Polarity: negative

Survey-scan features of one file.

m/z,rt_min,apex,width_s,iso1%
603.274,5.73,2.5e1,7,-
737.093,5.74,3.0e1,5,-
385.137,5.74,1.1e1,4,-
523.364,5.74,9.3e0,5,-
659.146,5.74,6.1e0,3,-
807.306,5.76,5.5e1,6,-
223.061,5.77,5.2e1,6,-
225.105,5.77,9.1e0,3,-
559.334,5.77,9.1e0,6,-
808.322,5.78,2.3e1,3,-
134.986,5.78,9.1e0,5,-
136.879,5.78,7.4e0,2,-
713.203,5.78,6.1e0,4,-
535.289,5.79,9.1e0,3,-
825.285,5.79,7.1e0,4,-
699.218,5.79,5.1e0,3,-
117.935,5.80,9.1e0,4,-
132.864,5.80,5.1e0,6,-
100.932,5.81,1.3e1,11,-
145.938,5.81,1.2e1,4,-
757.207,5.82,1.0e1,3,-
145.932,5.82,6.1e0,4,-
118.997,5.82,6.1e0,5,-
159.873,5.83,1.3e1,3,-
160.841,5.83,9.1e0,4,-
127.869,5.83,1.1e1,5,-
466.109,5.83,9.1e0,5,-
547.102,5.83,6.1e0,3,-
854.309,5.84,5.1e0,4,-
427.153,5.86,2.0e1,3,-
168.837,5.86,1.5e1,5,-
179.113,5.86,7.1e0,7,-
136.872,5.87,5.1e0,3,-
134.864,5.87,5.1e0,4,-
146.938,5.88,1.4e1,10,-
183.012,5.89,1.3e1,7,-
117.930,5.89,1.2e1,14,-
125.872,5.89,2.1e1,6,-
546.108,5.89,1.2e1,3,-
521.333,5.91,3.2e1,11,-
